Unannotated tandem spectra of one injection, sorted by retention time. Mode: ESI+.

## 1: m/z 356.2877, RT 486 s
mz 64.070 intens 15, mz 140.145 intens 20, mz 168.914 intens 17, mz 172.073 intens 17, mz 194.912 intens 16, mz 222.913 intens 14, mz 231.914 intens 14, mz 239.921 intens 14, mz 243.859 intens 15, mz 256.875 intens 17, mz 284.190 intens 18, mz 288.880 intens 14, mz 321.222 intens 18, mz 356.286 intens 100

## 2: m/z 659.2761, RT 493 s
mz 334.832 intens 10, mz 362.840 intens 10, mz 375.162 intens 9, mz 386.066 intens 8, mz 403.238 intens 9, mz 454.848 intens 11, mz 476.321 intens 9, mz 551.692 intens 8, mz 553.436 intens 9, mz 557.740 intens 9, mz 568.729 intens 10, mz 596.768 intens 8, mz 607.133 intens 9, mz 659.276 intens 100

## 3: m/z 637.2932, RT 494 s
mz 280.127 intens 10, mz 310.220 intens 8, mz 321.265 intens 9, mz 418.099 intens 9, mz 450.057 intens 7, mz 485.253 intens 8, mz 506.785 intens 9, mz 519.582 intens 7, mz 525.166 intens 28, mz 526.172 intens 11, mz 581.231 intens 100, mz 582.235 intens 28, mz 583.234 intens 16, mz 637.290 intens 35

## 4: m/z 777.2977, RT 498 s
mz 202.035 intens 13, mz 344.993 intens 18, mz 363.015 intens 14, mz 399.160 intens 11, mz 405.000 intens 19, mz 421.033 intens 100, mz 422.036 intens 22, mz 423.018 intens 13, mz 457.050 intens 16, mz 463.076 intens 37, mz 464.077 intens 17, mz 515.067 intens 15, mz 516.070 intens 14, mz 707.046 intens 12

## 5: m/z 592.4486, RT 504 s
mz 242.129 intens 6, mz 286.168 intens 7, mz 295.187 intens 71, mz 296.194 intens 11, mz 313.200 intens 100, mz 314.203 intens 14, mz 315.200 intens 7, mz 331.209 intens 70, mz 332.214 intens 19, mz 333.212 intens 9, mz 355.220 intens 8, mz 571.462 intens 11, mz 579.352 intens 6, mz 579.391 intens 8

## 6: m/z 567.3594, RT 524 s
mz 110.929 intens 14, mz 226.951 intens 22, mz 246.172 intens 16, mz 277.170 intens 100, mz 278.174 intens 21, mz 279.186 intens 18, mz 280.191 intens 14, mz 285.156 intens 21, mz 286.172 intens 26, mz 327.152 intens 80, mz 327.858 intens 14, mz 341.176 intens 14, mz 375.199 intens 17, mz 389.206 intens 14

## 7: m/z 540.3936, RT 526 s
mz 71.976 intens 8, mz 159.074 intens 9, mz 162.057 intens 9, mz 228.233 intens 7, mz 246.138 intens 8, mz 258.149 intens 12, mz 260.159 intens 100, mz 261.166 intens 24, mz 286.175 intens 20, mz 287.165 intens 9, mz 288.187 intens 14, mz 309.083 intens 9, mz 356.225 intens 8, mz 495.374 intens 8

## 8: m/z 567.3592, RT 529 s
mz 128.921 intens 8, mz 149.022 intens 8, mz 157.899 intens 8, mz 158.965 intens 11, mz 257.299 intens 8, mz 259.127 intens 8, mz 277.171 intens 100, mz 278.174 intens 12, mz 288.194 intens 11, mz 299.218 intens 16, mz 314.200 intens 12, mz 327.154 intens 53, mz 328.154 intens 26, mz 329.166 intens 9

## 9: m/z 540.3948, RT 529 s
mz 54.011 intens 8, mz 258.149 intens 21, mz 260.160 intens 100, mz 261.160 intens 21, mz 269.938 intens 8, mz 284.197 intens 9, mz 286.176 intens 11, mz 314.202 intens 8, mz 315.162 intens 9, mz 385.832 intens 8, mz 395.479 intens 13, mz 522.399 intens 11, mz 538.185 intens 8, mz 538.418 intens 13

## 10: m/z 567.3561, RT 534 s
mz 97.098 intens 6, mz 201.882 intens 5, mz 277.171 intens 100, mz 278.176 intens 13, mz 279.187 intens 30, mz 286.173 intens 10, mz 288.183 intens 13, mz 313.177 intens 13, mz 322.296 intens 5, mz 327.154 intens 40, mz 328.154 intens 10, mz 329.169 intens 17, mz 330.165 intens 9, mz 335.720 intens 5

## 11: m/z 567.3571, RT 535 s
mz 120.085 intens 15, mz 229.084 intens 16, mz 238.887 intens 14, mz 260.159 intens 23, mz 277.170 intens 100, mz 278.172 intens 23, mz 286.178 intens 25, mz 287.173 intens 15, mz 288.191 intens 26, mz 314.208 intens 25, mz 320.816 intens 17, mz 322.859 intens 22, mz 327.152 intens 60, mz 329.158 intens 19

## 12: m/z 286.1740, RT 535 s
mz 146.057 intens 24, mz 147.068 intens 36, mz 148.067 intens 13, mz 174.051 intens 22, mz 175.025 intens 14, mz 175.058 intens 76, mz 176.066 intens 21, mz 186.051 intens 100, mz 188.068 intens 42, mz 198.091 intens 21, mz 200.068 intens 18, mz 202.086 intens 14, mz 224.892 intens 15, mz 286.173 intens 49

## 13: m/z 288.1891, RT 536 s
mz 81.066 intens 11, mz 126.863 intens 11, mz 146.055 intens 20, mz 174.047 intens 15, mz 175.057 intens 100, mz 176.062 intens 22, mz 186.049 intens 89, mz 187.054 intens 43, mz 188.065 intens 54, mz 202.078 intens 9, mz 209.044 intens 10, mz 276.163 intens 9, mz 286.172 intens 31, mz 288.188 intens 93

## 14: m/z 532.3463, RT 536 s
mz 133.085 intens 10, mz 161.099 intens 12, mz 166.095 intens 10, mz 188.870 intens 10, mz 272.200 intens 10, mz 310.238 intens 11, mz 329.225 intens 9, mz 424.480 intens 11, mz 456.749 intens 10, mz 499.331 intens 9, mz 529.378 intens 10, mz 529.847 intens 10, mz 530.360 intens 9, mz 532.346 intens 100

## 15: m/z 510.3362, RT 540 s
mz 147.112 intens 15, mz 166.083 intens 13, mz 186.048 intens 14, mz 225.044 intens 22, mz 245.059 intens 13, mz 313.250 intens 15, mz 328.186 intens 14, mz 336.756 intens 15, mz 341.225 intens 18, mz 392.187 intens 14, mz 438.827 intens 14, mz 455.379 intens 16, mz 508.300 intens 16, mz 510.334 intens 100

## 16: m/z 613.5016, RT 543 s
mz 244.171 intens 5, mz 260.157 intens 7, mz 270.178 intens 7, mz 287.185 intens 5, mz 324.221 intens 7, mz 324.876 intens 5, mz 327.221 intens 22, mz 328.217 intens 6, mz 329.237 intens 100, mz 330.240 intens 22, mz 331.238 intens 8, mz 353.243 intens 5, mz 593.390 intens 7, mz 598.441 intens 5

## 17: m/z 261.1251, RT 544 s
mz 86.003 intens 9, mz 89.966 intens 10, mz 114.006 intens 8, mz 132.038 intens 10, mz 133.044 intens 12, mz 146.058 intens 17, mz 147.063 intens 15, mz 174.040 intens 9, mz 175.058 intens 100, mz 176.061 intens 23, mz 177.071 intens 11, mz 188.066 intens 14, mz 224.838 intens 9, mz 248.126 intens 10

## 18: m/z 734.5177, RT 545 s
mz 125.968 intens 16, mz 184.070 intens 15, mz 216.105 intens 16, mz 301.258 intens 16, mz 319.253 intens 35, mz 328.229 intens 18, mz 390.845 intens 18, mz 458.297 intens 15, mz 575.492 intens 100, mz 576.491 intens 73, mz 591.515 intens 18, mz 592.527 intens 17, mz 612.123 intens 16, mz 732.406 intens 21

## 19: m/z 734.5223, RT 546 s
mz 203.150 intens 16, mz 261.132 intens 16, mz 329.254 intens 17, mz 337.273 intens 15, mz 340.288 intens 17, mz 360.922 intens 15, mz 368.790 intens 19, mz 527.173 intens 19, mz 563.268 intens 14, mz 575.490 intens 100, mz 576.501 intens 44, mz 591.529 intens 26, mz 602.740 intens 15, mz 730.923 intens 16

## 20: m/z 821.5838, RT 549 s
mz 313.093 intens 13, mz 357.180 intens 15, mz 369.222 intens 16, mz 395.210 intens 13, mz 437.270 intens 13, mz 547.007 intens 16, mz 631.706 intens 13, mz 665.172 intens 14, mz 690.756 intens 13, mz 698.351 intens 13, mz 701.003 intens 13, mz 706.702 intens 13, mz 819.586 intens 14, mz 821.573 intens 100

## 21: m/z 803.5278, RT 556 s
mz 219.192 intens 10, mz 244.126 intens 14, mz 288.198 intens 13, mz 296.294 intens 11, mz 301.130 intens 12, mz 360.329 intens 12, mz 390.275 intens 14, mz 413.255 intens 100, mz 414.265 intens 85, mz 519.691 intens 13, mz 550.917 intens 11, mz 656.704 intens 11, mz 800.275 intens 30, mz 801.273 intens 30

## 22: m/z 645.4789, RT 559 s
mz 222.094 intens 13, mz 268.124 intens 13, mz 323.218 intens 13, mz 373.232 intens 13, mz 398.861 intens 13, mz 416.900 intens 13, mz 429.251 intens 12, mz 437.187 intens 14, mz 455.321 intens 17, mz 495.294 intens 12, mz 507.767 intens 16, mz 525.342 intens 14, mz 589.772 intens 15, mz 645.482 intens 100

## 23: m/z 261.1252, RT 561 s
mz 47.046 intens 11, mz 66.034 intens 8, mz 146.057 intens 13, mz 174.048 intens 8, mz 175.058 intens 100, mz 176.067 intens 15, mz 182.224 intens 9, mz 188.074 intens 22, mz 189.079 intens 13, mz 230.852 intens 8, mz 231.090 intens 8, mz 247.134 intens 8, mz 248.133 intens 8, mz 261.122 intens 8

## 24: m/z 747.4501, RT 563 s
mz 111.084 intens 10, mz 152.952 intens 13, mz 265.246 intens 12, mz 281.003 intens 11, mz 405.262 intens 10, mz 413.253 intens 10, mz 474.794 intens 11, mz 519.673 intens 10, mz 577.519 intens 11, mz 605.527 intens 11, mz 677.438 intens 12, mz 682.365 intens 10, mz 684.445 intens 10, mz 747.455 intens 100

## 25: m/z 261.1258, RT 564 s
mz 79.041 intens 9, mz 104.046 intens 9, mz 117.061 intens 10, mz 117.986 intens 11, mz 147.067 intens 16, mz 159.057 intens 9, mz 161.079 intens 9, mz 162.052 intens 9, mz 172.072 intens 9, mz 175.059 intens 100, mz 176.062 intens 15, mz 188.065 intens 23, mz 246.125 intens 9, mz 248.121 intens 14

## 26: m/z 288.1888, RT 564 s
mz 146.055 intens 24, mz 147.065 intens 35, mz 158.965 intens 15, mz 174.050 intens 23, mz 175.059 intens 69, mz 183.065 intens 18, mz 186.049 intens 82, mz 187.052 intens 28, mz 188.067 intens 30, mz 201.073 intens 30, mz 202.080 intens 33, mz 276.155 intens 19, mz 286.173 intens 32, mz 288.190 intens 100

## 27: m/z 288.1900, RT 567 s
mz 92.885 intens 9, mz 106.067 intens 8, mz 144.095 intens 8, mz 146.056 intens 7, mz 162.050 intens 7, mz 174.053 intens 8, mz 175.060 intens 42, mz 176.064 intens 17, mz 186.049 intens 38, mz 188.065 intens 11, mz 214.089 intens 7, mz 269.984 intens 9, mz 286.172 intens 17, mz 288.189 intens 100

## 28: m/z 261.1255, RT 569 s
mz 55.906 intens 11, mz 72.004 intens 10, mz 162.049 intens 10, mz 175.058 intens 100, mz 176.064 intens 25, mz 186.084 intens 10, mz 188.070 intens 32, mz 189.073 intens 15, mz 203.085 intens 10, mz 218.110 intens 11, mz 246.108 intens 11, mz 246.747 intens 11, mz 246.997 intens 10, mz 261.127 intens 20

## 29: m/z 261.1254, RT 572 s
mz 48.053 intens 9, mz 78.068 intens 10, mz 88.866 intens 12, mz 132.034 intens 9, mz 146.059 intens 14, mz 147.067 intens 22, mz 159.063 intens 8, mz 174.059 intens 8, mz 175.058 intens 100, mz 176.060 intens 24, mz 188.064 intens 16, mz 202.080 intens 9, mz 207.044 intens 9, mz 248.128 intens 9

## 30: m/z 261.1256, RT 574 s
mz 83.890 intens 11, mz 91.069 intens 11, mz 114.945 intens 14, mz 130.066 intens 14, mz 131.067 intens 12, mz 162.052 intens 11, mz 175.059 intens 100, mz 176.064 intens 31, mz 186.084 intens 11, mz 188.066 intens 37, mz 189.072 intens 11, mz 205.935 intens 14, mz 216.129 intens 13, mz 246.122 intens 12

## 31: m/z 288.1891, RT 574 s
mz 104.060 intens 8, mz 175.059 intens 79, mz 176.063 intens 21, mz 186.052 intens 52, mz 187.051 intens 10, mz 187.069 intens 8, mz 187.827 intens 8, mz 188.063 intens 18, mz 198.973 intens 7, mz 201.061 intens 7, mz 228.876 intens 8, mz 250.882 intens 9, mz 286.174 intens 20, mz 288.191 intens 100

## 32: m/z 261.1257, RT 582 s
mz 146.053 intens 7, mz 147.064 intens 19, mz 148.062 intens 9, mz 159.062 intens 8, mz 162.055 intens 8, mz 175.060 intens 100, mz 176.063 intens 28, mz 181.133 intens 10, mz 188.067 intens 15, mz 199.122 intens 8, mz 204.093 intens 9, mz 247.059 intens 8, mz 247.112 intens 12, mz 261.129 intens 16

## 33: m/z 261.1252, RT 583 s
mz 84.968 intens 11, mz 121.916 intens 12, mz 133.053 intens 11, mz 144.071 intens 10, mz 147.063 intens 17, mz 174.051 intens 11, mz 175.059 intens 100, mz 176.066 intens 29, mz 182.079 intens 11, mz 190.079 intens 21, mz 245.112 intens 11, mz 248.123 intens 15, mz 249.130 intens 10, mz 261.125 intens 19

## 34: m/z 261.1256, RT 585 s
mz 56.053 intens 12, mz 96.904 intens 11, mz 104.048 intens 21, mz 147.063 intens 22, mz 158.069 intens 11, mz 175.058 intens 100, mz 177.068 intens 11, mz 182.780 intens 11, mz 187.024 intens 11, mz 188.066 intens 20, mz 189.074 intens 19, mz 202.089 intens 12, mz 247.114 intens 11, mz 261.128 intens 23

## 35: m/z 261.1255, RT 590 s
mz 109.844 intens 11, mz 140.119 intens 12, mz 146.053 intens 20, mz 175.058 intens 100, mz 176.060 intens 42, mz 188.065 intens 20, mz 207.016 intens 12, mz 212.936 intens 11, mz 216.070 intens 11, mz 230.079 intens 11, mz 233.093 intens 16, mz 247.114 intens 19, mz 249.994 intens 10, mz 259.230 intens 12

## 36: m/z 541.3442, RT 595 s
mz 130.988 intens 10, mz 172.987 intens 8, mz 175.162 intens 8, mz 198.973 intens 9, mz 238.868 intens 9, mz 274.177 intens 13, mz 288.184 intens 8, mz 373.152 intens 14, mz 427.242 intens 9, mz 476.795 intens 9, mz 522.413 intens 8, mz 539.478 intens 9, mz 539.823 intens 8, mz 541.348 intens 100

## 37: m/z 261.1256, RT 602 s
mz 53.078 intens 13, mz 101.895 intens 15, mz 126.111 intens 14, mz 130.066 intens 12, mz 142.158 intens 11, mz 175.057 intens 100, mz 176.062 intens 23, mz 177.060 intens 13, mz 188.066 intens 17, mz 230.081 intens 11, mz 233.099 intens 10, mz 234.112 intens 11, mz 248.115 intens 13, mz 261.122 intens 60

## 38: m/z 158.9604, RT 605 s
mz 62.028 intens 18, mz 62.951 intens 16, mz 67.983 intens 16, mz 107.071 intens 17, mz 113.110 intens 17, mz 115.057 intens 20, mz 117.053 intens 23, mz 117.969 intens 17, mz 132.077 intens 28, mz 143.073 intens 30, mz 144.079 intens 24, mz 145.073 intens 58, mz 146.078 intens 100, mz 156.077 intens 17

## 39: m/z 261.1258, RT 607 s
mz 115.056 intens 21, mz 118.060 intens 17, mz 134.055 intens 17, mz 146.056 intens 18, mz 147.066 intens 66, mz 154.063 intens 22, mz 175.058 intens 100, mz 176.065 intens 48, mz 189.066 intens 30, mz 197.825 intens 27, mz 245.025 intens 18, mz 247.130 intens 18, mz 248.122 intens 33, mz 261.126 intens 22

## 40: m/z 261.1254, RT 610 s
mz 73.894 intens 16, mz 87.966 intens 14, mz 94.068 intens 16, mz 130.057 intens 15, mz 147.068 intens 40, mz 168.075 intens 16, mz 170.983 intens 14, mz 175.059 intens 100, mz 176.062 intens 32, mz 177.166 intens 15, mz 202.082 intens 15, mz 246.107 intens 23, mz 248.129 intens 16, mz 261.128 intens 33

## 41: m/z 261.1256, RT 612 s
mz 55.931 intens 14, mz 76.883 intens 13, mz 104.056 intens 14, mz 123.079 intens 15, mz 137.101 intens 21, mz 174.053 intens 14, mz 175.057 intens 100, mz 176.052 intens 14, mz 188.064 intens 22, mz 189.075 intens 23, mz 217.153 intens 16, mz 230.082 intens 13, mz 248.121 intens 19, mz 249.129 intens 25

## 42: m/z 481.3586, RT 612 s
mz 172.937 intens 11, mz 208.940 intens 12, mz 263.192 intens 30, mz 264.198 intens 12, mz 312.170 intens 20, mz 313.171 intens 30, mz 348.222 intens 12, mz 371.155 intens 16, mz 436.788 intens 11, mz 446.065 intens 11, mz 470.155 intens 12, mz 479.260 intens 21, mz 479.421 intens 15, mz 481.359 intens 100

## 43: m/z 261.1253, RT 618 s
mz 147.065 intens 33, mz 159.058 intens 15, mz 161.041 intens 14, mz 175.058 intens 100, mz 176.066 intens 31, mz 186.062 intens 14, mz 186.934 intens 14, mz 188.067 intens 21, mz 200.100 intens 14, mz 209.191 intens 17, mz 245.115 intens 17, mz 248.127 intens 14, mz 250.208 intens 21, mz 261.123 intens 30

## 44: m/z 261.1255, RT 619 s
mz 114.843 intens 15, mz 137.026 intens 21, mz 142.056 intens 16, mz 147.062 intens 38, mz 158.109 intens 18, mz 162.052 intens 29, mz 175.058 intens 100, mz 187.048 intens 15, mz 189.070 intens 26, mz 202.137 intens 14, mz 242.150 intens 15, mz 248.123 intens 15, mz 259.140 intens 16, mz 261.125 intens 44

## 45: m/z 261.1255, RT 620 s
mz 101.947 intens 23, mz 109.066 intens 15, mz 112.088 intens 15, mz 162.052 intens 14, mz 164.957 intens 18, mz 172.070 intens 23, mz 174.852 intens 14, mz 175.060 intens 100, mz 176.064 intens 40, mz 177.068 intens 14, mz 188.063 intens 24, mz 208.107 intens 18, mz 245.118 intens 18, mz 261.124 intens 23

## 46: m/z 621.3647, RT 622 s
mz 264.185 intens 17, mz 272.196 intens 9, mz 299.862 intens 9, mz 313.172 intens 100, mz 314.177 intens 38, mz 315.171 intens 11, mz 328.227 intens 8, mz 363.295 intens 9, mz 553.380 intens 71, mz 554.377 intens 31, mz 555.380 intens 11, mz 584.687 intens 9, mz 619.356 intens 13, mz 619.512 intens 8

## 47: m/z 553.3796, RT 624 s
mz 263.194 intens 6, mz 264.201 intens 2, mz 270.179 intens 7, mz 271.175 intens 2, mz 313.174 intens 100, mz 314.178 intens 21, mz 315.175 intens 4, mz 551.347 intens 2, mz 553.376 intens 15

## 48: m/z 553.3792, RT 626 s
mz 127.902 intens 2, mz 263.192 intens 11, mz 270.178 intens 4, mz 302.170 intens 2, mz 312.164 intens 7, mz 313.174 intens 100, mz 314.176 intens 17, mz 315.169 intens 4, mz 485.341 intens 2, mz 551.346 intens 3, mz 553.375 intens 26

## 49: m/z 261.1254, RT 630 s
mz 52.053 intens 10, mz 64.004 intens 12, mz 119.069 intens 10, mz 124.074 intens 10, mz 127.896 intens 10, mz 147.063 intens 20, mz 158.056 intens 9, mz 161.056 intens 11, mz 171.851 intens 9, mz 175.059 intens 100, mz 176.059 intens 16, mz 189.071 intens 15, mz 245.115 intens 14, mz 248.121 intens 12

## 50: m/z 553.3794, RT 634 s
mz 113.133 intens 5, mz 175.068 intens 5, mz 188.848 intens 5, mz 226.947 intens 7, mz 256.165 intens 5, mz 260.155 intens 8, mz 263.197 intens 12, mz 313.174 intens 100, mz 314.177 intens 33, mz 314.260 intens 5, mz 315.174 intens 8, mz 315.792 intens 5, mz 462.835 intens 5, mz 553.379 intens 43

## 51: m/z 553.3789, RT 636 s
mz 86.921 intens 5, mz 128.051 intens 4, mz 226.946 intens 4, mz 253.899 intens 5, mz 263.195 intens 10, mz 312.168 intens 4, mz 313.173 intens 100, mz 314.176 intens 24, mz 315.174 intens 9, mz 327.233 intens 4, mz 519.319 intens 5, mz 551.407 intens 4, mz 551.449 intens 5, mz 553.379 intens 20

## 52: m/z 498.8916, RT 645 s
mz 122.092 intens 8, mz 158.960 intens 100, mz 175.062 intens 8, mz 184.965 intens 8, mz 226.946 intens 62, mz 298.919 intens 7, mz 322.865 intens 11, mz 327.221 intens 8, mz 368.852 intens 7, mz 371.147 intens 7, mz 423.800 intens 8, mz 496.316 intens 13, mz 496.397 intens 8, mz 496.836 intens 9

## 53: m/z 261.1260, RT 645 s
mz 70.062 intens 40, mz 122.858 intens 35, mz 158.056 intens 34, mz 175.058 intens 100, mz 176.069 intens 64, mz 188.068 intens 52, mz 190.083 intens 37, mz 200.117 intens 38, mz 202.077 intens 39, mz 235.129 intens 36, mz 245.113 intens 48, mz 247.112 intens 45, mz 248.145 intens 34, mz 261.129 intens 65

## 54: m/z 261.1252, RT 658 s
mz 146.061 intens 32, mz 160.071 intens 15, mz 161.210 intens 18, mz 162.057 intens 16, mz 172.072 intens 16, mz 175.059 intens 100, mz 186.083 intens 16, mz 188.064 intens 44, mz 189.069 intens 20, mz 222.126 intens 24, mz 229.144 intens 15, mz 245.117 intens 16, mz 255.722 intens 18, mz 261.125 intens 36

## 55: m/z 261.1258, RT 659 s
mz 115.874 intens 13, mz 147.064 intens 13, mz 163.059 intens 13, mz 172.066 intens 14, mz 175.057 intens 100, mz 176.063 intens 16, mz 188.061 intens 25, mz 217.065 intens 15, mz 220.112 intens 13, mz 231.103 intens 14, mz 240.038 intens 13, mz 246.111 intens 23, mz 247.126 intens 22, mz 261.127 intens 73

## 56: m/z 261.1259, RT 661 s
mz 104.058 intens 18, mz 144.076 intens 16, mz 146.057 intens 16, mz 147.069 intens 14, mz 175.060 intens 100, mz 175.104 intens 14, mz 176.063 intens 23, mz 188.061 intens 30, mz 189.069 intens 33, mz 218.095 intens 14, mz 222.123 intens 14, mz 246.108 intens 14, mz 247.131 intens 16, mz 248.115 intens 25

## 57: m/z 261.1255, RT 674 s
mz 100.869 intens 19, mz 131.872 intens 17, mz 147.061 intens 28, mz 157.140 intens 17, mz 159.076 intens 22, mz 162.055 intens 14, mz 175.058 intens 100, mz 176.063 intens 28, mz 184.084 intens 16, mz 188.066 intens 49, mz 245.115 intens 29, mz 246.119 intens 18, mz 248.125 intens 37, mz 261.126 intens 45

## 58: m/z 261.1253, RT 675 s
mz 89.123 intens 18, mz 130.064 intens 20, mz 134.136 intens 19, mz 146.052 intens 18, mz 147.064 intens 33, mz 153.950 intens 17, mz 159.060 intens 18, mz 175.059 intens 100, mz 176.059 intens 30, mz 188.067 intens 26, mz 189.069 intens 21, mz 232.101 intens 18, mz 248.127 intens 39, mz 261.125 intens 21

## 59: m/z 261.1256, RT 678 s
mz 95.060 intens 18, mz 128.051 intens 13, mz 146.054 intens 13, mz 162.051 intens 14, mz 170.085 intens 14, mz 175.056 intens 100, mz 176.067 intens 13, mz 188.066 intens 14, mz 189.069 intens 30, mz 204.090 intens 14, mz 205.853 intens 13, mz 246.115 intens 19, mz 248.128 intens 36, mz 261.129 intens 16

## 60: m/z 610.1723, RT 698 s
mz 149.040 intens 16, mz 221.080 intens 33, mz 239.086 intens 27, mz 266.999 intens 14, mz 281.045 intens 12, mz 285.006 intens 24, mz 286.011 intens 12, mz 299.052 intens 29, mz 355.063 intens 100, mz 356.064 intens 36, mz 357.060 intens 14, mz 400.968 intens 12, mz 415.025 intens 12, mz 416.025 intens 12

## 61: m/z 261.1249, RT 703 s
mz 133.048 intens 19, mz 146.050 intens 24, mz 175.057 intens 100, mz 176.063 intens 20, mz 177.158 intens 19, mz 188.069 intens 20, mz 198.079 intens 19, mz 200.100 intens 21, mz 201.066 intens 19, mz 202.097 intens 22, mz 219.245 intens 25, mz 222.082 intens 20, mz 245.114 intens 27, mz 246.100 intens 22

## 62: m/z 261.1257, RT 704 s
mz 134.096 intens 16, mz 146.057 intens 16, mz 147.066 intens 16, mz 155.968 intens 15, mz 159.066 intens 13, mz 162.032 intens 13, mz 175.059 intens 100, mz 188.066 intens 39, mz 189.073 intens 30, mz 234.115 intens 14, mz 245.114 intens 14, mz 248.116 intens 14, mz 249.150 intens 15, mz 261.123 intens 38

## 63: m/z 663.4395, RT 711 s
mz 226.947 intens 12, mz 356.714 intens 8, mz 395.214 intens 8, mz 429.329 intens 8, mz 439.194 intens 14, mz 495.254 intens 56, mz 496.256 intens 30, mz 551.319 intens 100, mz 552.322 intens 79, mz 553.327 intens 10, mz 607.380 intens 96, mz 608.380 intens 24, mz 609.391 intens 12, mz 663.447 intens 22

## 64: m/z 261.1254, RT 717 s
mz 85.098 intens 15, mz 97.133 intens 19, mz 146.074 intens 16, mz 147.062 intens 15, mz 175.058 intens 100, mz 176.067 intens 36, mz 186.089 intens 19, mz 187.054 intens 16, mz 188.067 intens 19, mz 194.809 intens 15, mz 245.122 intens 17, mz 247.111 intens 17, mz 248.120 intens 29, mz 261.125 intens 37

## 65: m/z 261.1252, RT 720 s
mz 81.024 intens 11, mz 131.068 intens 9, mz 134.062 intens 11, mz 143.073 intens 10, mz 146.054 intens 19, mz 175.060 intens 100, mz 176.060 intens 14, mz 188.072 intens 16, mz 228.937 intens 10, mz 234.103 intens 8, mz 246.131 intens 8, mz 247.119 intens 10, mz 248.116 intens 10, mz 261.128 intens 24

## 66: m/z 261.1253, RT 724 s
mz 87.079 intens 17, mz 126.894 intens 16, mz 158.058 intens 14, mz 159.062 intens 15, mz 175.059 intens 100, mz 185.081 intens 14, mz 188.065 intens 33, mz 190.986 intens 13, mz 193.095 intens 14, mz 199.190 intens 14, mz 209.078 intens 14, mz 245.118 intens 22, mz 259.194 intens 14, mz 261.126 intens 27

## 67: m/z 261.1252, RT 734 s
mz 108.094 intens 13, mz 147.065 intens 22, mz 147.156 intens 13, mz 148.057 intens 12, mz 160.066 intens 11, mz 175.058 intens 100, mz 176.064 intens 14, mz 188.063 intens 28, mz 190.149 intens 12, mz 216.140 intens 11, mz 225.023 intens 11, mz 245.118 intens 17, mz 248.121 intens 20, mz 249.140 intens 11

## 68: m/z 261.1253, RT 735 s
mz 70.989 intens 20, mz 136.071 intens 15, mz 146.060 intens 23, mz 162.052 intens 15, mz 175.059 intens 100, mz 188.062 intens 16, mz 209.110 intens 17, mz 216.146 intens 16, mz 219.089 intens 16, mz 220.094 intens 15, mz 230.094 intens 16, mz 245.115 intens 19, mz 246.113 intens 16, mz 261.123 intens 25

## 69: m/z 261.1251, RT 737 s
mz 57.951 intens 29, mz 63.018 intens 24, mz 85.074 intens 20, mz 122.059 intens 25, mz 130.060 intens 20, mz 147.062 intens 24, mz 175.057 intens 100, mz 189.064 intens 20, mz 207.087 intens 20, mz 217.103 intens 21, mz 218.110 intens 24, mz 221.066 intens 20, mz 247.121 intens 32, mz 248.126 intens 48

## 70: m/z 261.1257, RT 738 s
mz 131.071 intens 13, mz 146.055 intens 21, mz 147.061 intens 12, mz 149.095 intens 12, mz 172.072 intens 14, mz 175.059 intens 100, mz 176.065 intens 12, mz 188.069 intens 26, mz 239.007 intens 14, mz 244.106 intens 16, mz 245.099 intens 13, mz 247.119 intens 22, mz 248.125 intens 14, mz 261.129 intens 25

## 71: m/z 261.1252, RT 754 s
mz 48.922 intens 14, mz 62.014 intens 14, mz 91.981 intens 16, mz 131.060 intens 14, mz 152.072 intens 17, mz 175.057 intens 100, mz 176.068 intens 29, mz 177.068 intens 17, mz 185.918 intens 13, mz 188.066 intens 18, mz 226.119 intens 13, mz 229.129 intens 13, mz 248.126 intens 13, mz 261.121 intens 42

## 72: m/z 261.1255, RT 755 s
mz 63.030 intens 13, mz 133.046 intens 17, mz 136.066 intens 14, mz 144.079 intens 12, mz 148.117 intens 15, mz 169.067 intens 16, mz 175.059 intens 100, mz 176.066 intens 14, mz 189.075 intens 13, mz 204.087 intens 13, mz 208.093 intens 13, mz 245.118 intens 14, mz 249.127 intens 13, mz 261.125 intens 31

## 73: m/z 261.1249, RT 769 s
mz 132.061 intens 15, mz 146.056 intens 15, mz 147.065 intens 16, mz 175.060 intens 100, mz 180.903 intens 17, mz 188.067 intens 15, mz 188.124 intens 15, mz 228.128 intens 17, mz 230.100 intens 17, mz 232.092 intens 19, mz 245.106 intens 16, mz 248.127 intens 30, mz 249.127 intens 15, mz 259.214 intens 18

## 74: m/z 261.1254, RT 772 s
mz 48.913 intens 22, mz 130.060 intens 34, mz 134.962 intens 31, mz 138.048 intens 24, mz 146.058 intens 33, mz 147.066 intens 49, mz 158.059 intens 23, mz 159.068 intens 24, mz 159.985 intens 26, mz 175.058 intens 100, mz 176.063 intens 40, mz 189.067 intens 24, mz 259.121 intens 22, mz 261.128 intens 79

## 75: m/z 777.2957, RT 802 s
mz 329.098 intens 18, mz 404.998 intens 28, mz 406.003 intens 14, mz 421.033 intens 100, mz 422.028 intens 21, mz 423.042 intens 35, mz 424.024 intens 18, mz 425.026 intens 15, mz 439.038 intens 16, mz 457.055 intens 14, mz 463.080 intens 45, mz 464.079 intens 30, mz 465.076 intens 16, mz 515.069 intens 26

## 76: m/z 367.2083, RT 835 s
mz 164.015 intens 23, mz 273.134 intens 21, mz 279.871 intens 24, mz 280.934 intens 22, mz 301.997 intens 20, mz 305.856 intens 38, mz 321.205 intens 87, mz 322.207 intens 26, mz 323.229 intens 20, mz 323.870 intens 50, mz 328.370 intens 21, mz 339.213 intens 100, mz 341.232 intens 25, mz 357.223 intens 54

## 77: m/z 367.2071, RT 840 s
mz 243.123 intens 20, mz 251.137 intens 20, mz 276.345 intens 18, mz 281.921 intens 17, mz 284.851 intens 19, mz 288.806 intens 20, mz 305.852 intens 44, mz 315.849 intens 18, mz 321.204 intens 81, mz 322.205 intens 20, mz 323.864 intens 18, mz 339.212 intens 100, mz 340.216 intens 46, mz 341.216 intens 25

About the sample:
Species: Pseudomonas aeruginosa
MS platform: maXis
Method: maXis
Extract: crude extract
Strain: clinical isolate
Study: Pseudomonas aeruginosa clinic isolates crude extraction Dataset
Repository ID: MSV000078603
